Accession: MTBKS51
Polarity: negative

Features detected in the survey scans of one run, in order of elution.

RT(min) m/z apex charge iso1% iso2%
7.53 577.061 1.0e1 - - -
7.53 144.916 9.5e0 - - -
7.54 601.282 6.3e0 - - -
7.55 183.008 1.4e1 - - -
7.55 197.807 1.2e1 - - -
7.56 589.342 2.2e1 1 55 -
7.56 458.147 1.3e1 - - -
7.58 793.431 8.6e0 - - -
7.58 118.921 7.1e0 - - -
7.59 102.948 2.4e1 - - -
7.59 587.338 2.1e1 - - -
7.59 160.840 1.1e1 - - -
7.59 122.896 7.1e0 - - -
7.59 162.984 9.1e0 - - -
7.61 172.830 1.0e1 - - -
7.62 125.873 2.7e1 - - -
7.62 174.872 1.2e1 - - -
7.62 372.042 7.1e0 - - -
7.64 173.872 1.4e1 - - -
7.64 134.897 1.3e1 - - -
7.64 112.980 8.3e0 - - -
7.64 795.342 8.1e0 - - -
7.64 229.016 7.1e0 - - -
7.65 114.935 1.8e1 - - -
7.65 162.979 1.3e1 - - -
7.66 589.354 2.2e1 - - -
7.66 127.870 1.6e1 - - -
7.66 605.346 7.3e0 - - -
7.67 103.919 1.8e1 - - -
7.68 101.928 8.1e0 - - -
7.68 329.238 7.1e0 - - -
7.69 492.086 8.8e0 - - -
7.70 160.847 1.5e1 - - -
7.70 178.977 7.1e0 - - -
7.70 135.900 6.2e0 - - -
7.70 162.982 1.6e1 - - -
7.70 136.889 1.2e1 - - -
7.72 183.013 1.6e1 - - -
7.72 153.874 6.1e0 - - -
7.73 170.835 1.6e1 - - -
7.73 157.860 7.1e0 - - -
7.74 117.926 2.3e1 - - -
7.74 114.935 1.2e1 - - -
7.74 531.251 1.2e1 - - -
7.75 100.930 2.0e1 - - -
7.76 134.889 1.8e1 - - -
7.76 716.324 7.1e0 - - -
7.77 563.103 2.0e1 - - -
7.78 562.100 2.1e1 - - -
7.79 125.875 2.6e1 - - -
7.79 199.805 8.2e0 - - -
7.81 197.806 1.2e1 - - -
7.81 173.876 1.2e1 - - -
7.82 206.970 1.7e1 - - -
7.82 587.332 1.2e1 - - -
7.82 134.987 9.1e0 - - -
7.83 125.871 2.4e1 - - -
7.83 162.986 1.0e1 - - -
7.84 101.926 7.1e0 - - -
7.85 125.925 7.1e0 - - -
7.86 563.096 4.3e1 - - -
7.86 562.102 3.5e1 - - -
7.88 100.933 2.5e1 - - -
7.89 178.978 1.0e1 - - -
7.90 534.103 1.5e1 - - -
7.90 125.928 1.0e1 - - -
7.91 183.007 1.0e1 - - -
7.92 159.864 1.1e1 - - -
7.92 160.844 1.6e1 - - -
7.92 122.893 8.1e0 - - -
7.93 162.842 1.3e1 - - -
7.93 114.934 1.1e1 - - -
7.95 564.088 1.2e1 - - -
7.96 123.900 8.1e0 - - -
7.98 552.061 2.2e1 - - -
7.98 170.827 1.3e1 - - -
7.98 161.874 9.3e0 - - -
7.98 118.993 9.1e0 - - -
7.99 927.365 3.6e1 - - -
8.00 405.262 7.1e0 - - -
8.01 534.100 4.4e1 - - -
8.01 634.019 2.0e1 - - -
8.01 679.015 1.3e1 - - -
8.01 146.932 1.1e1 - - -
8.02 100.930 2.5e1 - - -
8.02 617.011 9.1e0 - - -
8.02 161.860 1.6e1 - - -
8.02 518.099 1.3e1 - - -
8.02 159.866 1.2e1 - - -
8.02 463.167 7.1e0 - - -
8.03 162.984 1.3e1 - - -
8.03 505.149 1.2e1 - - -
8.03 178.974 9.3e0 - - -
8.04 519.108 1.0e1 - - -
8.06 517.097 2.9e1 - - -
8.06 127.873 1.7e1 - - -
8.06 207.835 8.1e0 - - -
8.07 144.915 1.4e1 - - -
8.07 168.832 7.1e0 - - -
8.08 174.830 9.1e0 - - -
8.08 137.007 4.3e1 - - -
8.09 562.085 7.1e1 - - -
8.09 134.890 2.1e1 - - -
8.09 476.100 1.9e1 - - -
8.09 114.936 8.1e0 - - -
8.09 372.039 7.6e0 - - -
8.10 509.233 1.3e1 - - -
8.10 129.865 7.1e0 - - -
8.12 355.165 1.1e1 - - -
8.13 117.927 2.1e1 - - -
8.13 103.917 1.3e1 - - -
8.13 101.933 8.1e0 - - -
8.13 155.868 6.1e0 - - -
8.14 127.870 2.2e1 - - -
8.16 183.007 9.4e0 - - -
8.17 565.107 1.3e1 - - -
8.17 557.284 1.2e1 - - -
8.18 162.840 1.7e1 - - -
8.18 177.842 1.0e1 - - -
8.19 145.932 9.1e0 - - -
8.19 134.891 1.6e1 - - -
8.19 101.930 8.2e0 - - -
8.20 183.011 1.7e1 - - -
8.21 125.872 4.2e1 - - -
8.21 146.942 1.0e1 - - -
8.22 511.252 1.9e1 - - -
8.22 162.985 9.1e0 - - -
8.23 162.978 1.2e1 - - -
8.23 122.892 7.1e0 - - -
8.24 564.094 2.1e1 - - -
8.24 160.847 2.0e1 - - -
8.24 118.926 7.5e0 - - -
8.26 562.094 5.8e1 - - -
8.27 517.085 1.3e1 - - -
8.27 114.928 8.1e0 - - -
8.29 134.893 1.8e1 - - -
8.30 127.868 1.8e1 - - -
8.30 118.989 6.1e0 - - -
8.31 102.943 1.5e1 - - -
8.31 125.926 1.4e1 - - -
8.31 162.978 1.2e1 - - -
8.33 127.873 2.3e1 - - -
8.33 117.930 2.1e1 - - -
8.33 207.838 8.9e0 - - -
8.33 153.870 8.1e0 - - -
8.34 172.830 1.7e1 - - -
8.34 161.860 1.5e1 - - -
8.35 145.931 1.2e1 - - -
8.35 134.986 1.1e1 - - -
8.35 146.939 9.8e0 - - -
8.35 103.919 1.4e1 - - -
8.35 172.827 1.1e1 - - -
8.36 173.874 1.2e1 - - -
8.36 178.974 8.1e0 - - -
8.36 573.284 8.0e0 - - -
8.37 125.930 1.0e1 - - -
8.38 114.933 1.3e1 - - -
8.38 135.896 7.1e0 - - -
8.39 511.251 2.0e1 - - -
8.39 206.970 1.8e1 - - -
8.39 330.974 1.4e1 - - -
8.41 195.810 2.4e1 - - -
8.41 405.268 1.0e1 - - -
8.41 118.931 1.0e1 - - -
8.41 157.867 7.1e0 - - -
8.42 160.841 2.6e1 - - -
8.42 102.948 2.2e1 - - -
8.43 103.920 1.5e1 - - -
8.44 125.875 3.1e1 - - -
8.44 101.940 1.3e1 - - -
8.44 146.941 9.3e0 - - -
8.45 118.992 9.1e0 - - -
8.46 205.845 8.1e0 - - -
8.47 117.930 2.0e1 - - -
8.47 144.917 9.6e0 - - -
8.48 100.930 2.1e1 - - -
8.48 134.897 1.3e1 - - -
8.49 118.924 1.4e1 - - -
8.49 101.933 1.0e1 - - -
8.49 178.973 9.1e0 - - -
8.51 136.888 1.7e1 - - -
8.51 170.832 1.3e1 - - -
8.51 577.113 1.0e1 - - -
8.51 217.858 1.0e1 - - -
8.51 315.183 6.1e0 - - -
8.52 183.015 1.6e1 - - -
8.52 137.008 4.5e1 - - -
8.52 318.978 1.8e1 - - -
8.52 162.985 1.5e1 - - -
8.53 145.931 9.7e0 - - -
8.53 200.860 7.1e0 - - -
8.54 162.838 2.7e1 - - -
8.54 197.806 2.1e1 - - -
8.54 170.838 1.8e1 - - -
8.55 117.927 2.7e1 - - -
8.56 144.923 1.1e1 - - -
8.56 157.861 7.1e0 - - -
8.57 103.919 1.9e1 - - -
8.57 168.842 1.0e1 - - -
8.57 187.840 6.1e0 - - -
8.58 146.938 1.5e1 - - -
8.58 143.865 8.1e0 - - -
8.60 141.868 1.3e1 - - -
8.60 125.925 1.3e1 - - -
8.60 511.242 9.1e0 - - -
8.62 134.895 2.0e1 - - -
8.63 197.805 2.3e1 - - -
8.65 127.868 3.0e1 - - -
8.65 162.981 1.5e1 - - -
8.65 183.013 1.4e1 - - -
8.65 425.097 7.1e0 - - -
8.67 127.871 2.5e1 - - -
8.68 249.148 1.3e1 - - -
8.68 118.932 1.2e1 - - -
8.68 179.835 8.1e0 - - -
8.69 103.919 1.1e1 - - -
8.69 114.933 1.1e1 - - -
8.69 145.928 1.1e1 - - -
8.69 174.819 8.0e0 - - -
8.69 425.097 7.1e0 - - -
8.69 205.840 7.1e0 - - -
8.69 112.985 7.1e0 - - -
8.70 125.872 3.6e1 - - -
8.70 134.891 2.0e1 - - -
8.71 122.897 7.1e0 - - -
8.72 123.907 7.1e0 - - -
8.74 160.844 3.3e1 - - -
8.74 144.919 1.0e1 - - -
8.74 117.927 2.5e1 - - -
8.74 134.896 1.5e1 - - -
8.74 577.113 1.4e1 - - -
8.74 218.867 1.2e1 - - -
8.75 134.986 1.0e1 - - -
8.75 123.899 7.1e0 - - -
8.76 170.833 1.6e1 - - -
8.76 173.870 1.1e1 - - -
8.77 118.990 8.1e0 - - -
8.78 112.987 7.1e0 - - -
8.78 200.857 6.1e0 - - -
8.79 127.871 2.4e1 - - -
8.79 134.990 7.1e0 - - -
8.79 178.975 1.1e1 - - -
8.81 217.856 7.1e0 - - -
8.82 195.812 2.0e1 - - -
8.82 161.862 1.5e1 - - -
8.82 114.933 1.1e1 - - -
8.83 137.007 4.8e1 - - -
8.83 112.985 7.1e0 - - -
8.84 127.867 2.1e1 - - -
8.84 159.871 1.5e1 - - -
8.85 102.948 2.6e1 - - -
8.85 141.874 9.1e0 - - -
8.86 100.928 2.5e1 - - -
8.87 170.831 1.8e1 - - -
8.87 207.832 1.2e1 - - -
8.88 117.930 2.1e1 - - -
8.88 178.980 1.1e1 - - -
8.88 153.873 9.1e0 - - -
8.89 183.017 1.6e1 - - -
8.89 146.933 1.5e1 - - -
8.89 134.985 8.1e0 - - -
8.89 172.867 6.6e0 - - -
8.90 162.842 2.2e1 - - -
8.90 127.871 2.2e1 - - -
8.90 103.916 1.2e1 - - -
8.90 216.852 8.1e0 - - -
8.91 159.866 1.1e1 - - -
8.93 168.845 1.3e1 - - -
8.93 173.873 9.1e0 - - -
8.95 631.016 1.2e1 - - -
8.96 647.312 1.9e1 - - -
8.96 136.890 8.1e0 - - -
8.96 970.179 8.1e0 - - -
8.96 528.077 3.2e1 - - -
8.96 825.232 1.1e1 - - -
8.96 122.897 7.1e0 - - -
8.97 512.025 5.9e1 - - -
8.97 532.088 3.0e1 - - -
8.97 824.243 2.4e1 - - -
8.97 584.999 1.5e1 - - -
8.97 118.934 1.1e1 - - -
8.98 520.049 3.7e1 - - -
8.98 522.044 1.8e1 - - -
8.98 114.937 1.4e1 - - -
8.99 647.007 3.0e1 - - -
8.99 100.931 2.7e1 - - -
8.99 557.024 1.4e1 - - -
8.99 447.135 1.3e1 - - -
8.99 103.920 1.1e1 - - -
8.99 199.862 8.4e0 - - -
9.00 526.082 1.1e1 - - -
9.01 117.926 2.2e1 - - -
9.01 118.990 9.1e0 - - -
9.01 633.020 8.1e0 - - -
9.01 188.856 6.1e0 - - -
9.02 172.832 1.7e1 - - -
9.02 168.836 1.2e1 - - -
9.02 174.824 8.1e0 - - -
9.03 125.875 2.4e1 - - -
9.03 824.228 1.4e1 - - -
9.05 144.919 1.4e1 - - -
9.05 405.263 1.3e1 - - -
9.06 127.870 2.2e1 - - -
9.06 125.922 1.5e1 - - -
9.06 159.864 8.0e0 - - -
9.07 528.083 1.9e1 - - -
9.07 199.801 9.7e0 - - -
9.08 114.936 9.2e0 - - -
9.10 134.986 1.2e1 - - -
9.10 521.060 1.1e1 - - -
9.11 556.005 1.7e1 - - -
9.11 220.144 8.1e0 - - -
9.11 177.842 7.1e0 - - -
9.12 293.174 5.1e1 - - -
9.12 520.053 2.2e1 - - -
9.12 162.839 2.1e1 - - -
9.12 101.931 1.1e1 - - -
9.12 157.862 7.1e0 - - -
9.14 134.894 1.5e1 - - -
9.14 144.917 1.1e1 - - -
9.15 114.933 1.8e1 - - -
9.16 339.206 1.3e1 - - -
9.16 141.868 1.0e1 - - -
9.17 118.928 1.5e1 - - -
9.17 159.871 8.1e0 - - -
9.18 170.832 2.6e1 - - -
9.18 118.990 1.2e1 - - -
9.18 678.013 1.0e1 - - -
9.18 162.836 2.5e1 - - -
9.18 183.014 1.2e1 - - -
9.18 103.919 1.2e1 - - -
9.18 557.019 8.1e0 - - -
9.18 182.864 7.1e0 - - -
9.20 117.923 2.0e1 - - -
9.20 162.982 7.1e0 - - -
9.21 368.972 4.6e1 - - -
9.21 513.014 7.0e0 - - -
9.22 145.924 1.7e1 - - -
9.22 143.876 9.3e0 - - -
9.22 151.885 8.1e0 - - -
9.22 216.852 7.1e0 - - -
9.23 172.829 1.9e1 - - -
9.23 134.982 9.7e0 - - -
9.23 168.984 9.6e0 - - -
9.23 206.821 9.1e0 - - -
9.23 117.927 2.9e1 - - -
9.23 221.156 2.8e1 - - -
9.23 160.840 2.1e1 - - -
9.24 100.934 2.7e1 - - -
9.24 134.891 2.3e1 - - -
9.24 127.868 2.1e1 - - -
9.25 221.150 2.9e1 - - -
9.25 170.834 2.3e1 - - -
9.25 114.937 1.3e1 - - -
9.25 172.823 8.9e0 - - -
9.25 178.860 7.1e0 - - -
9.27 100.930 2.7e1 - - -
9.27 512.018 1.6e1 - - -
9.28 112.983 9.1e0 - - -
9.28 118.924 9.1e0 - - -
9.29 102.946 2.4e1 - - -
9.31 293.173 2.9e1 - - -
9.31 101.938 1.0e1 - - -
9.31 309.175 7.1e0 - - -
9.32 103.916 8.6e0 - - -
9.33 236.104 4.9e1 - - -
9.34 531.079 5.1e1 - - -
9.34 580.068 7.1e0 - - -
9.34 678.015 1.3e1 - - -
9.35 510.018 2.9e1 - - -
9.35 647.005 1.9e1 - - -
9.35 473.133 6.4e0 - - -
9.36 125.929 1.1e1 - - -
9.36 406.253 8.1e0 - - -
9.37 134.890 2.6e1 - - -
9.37 199.799 1.0e1 - - -
9.37 676.001 1.0e1 - - -
9.38 125.929 1.1e1 - - -
9.38 178.975 1.0e1 - - -
9.38 143.863 8.1e0 - - -
9.39 532.109 1.4e1 - - -
9.40 103.925 1.1e1 - - -
9.40 178.867 6.7e0 - - -
9.41 168.832 1.3e1 - - -
9.42 221.152 3.8e1 - - -
9.43 198.864 6.1e0 - - -
9.44 162.842 2.4e1 - - -
9.44 206.961 1.4e1 - - -
9.45 236.101 5.5e1 - - -
9.45 197.807 3.0e1 - - -
9.45 153.869 9.1e0 - - -
9.45 134.986 7.5e0 - - -
9.45 206.969 1.6e1 - - -
9.45 438.096 1.2e1 - - -
9.45 112.984 1.1e1 - - -
9.46 183.017 1.5e1 - - -
9.46 103.921 1.1e1 - - -
9.46 164.842 7.3e0 - - -
9.47 137.005 3.5e1 - - -
9.47 293.176 3.2e1 - - -
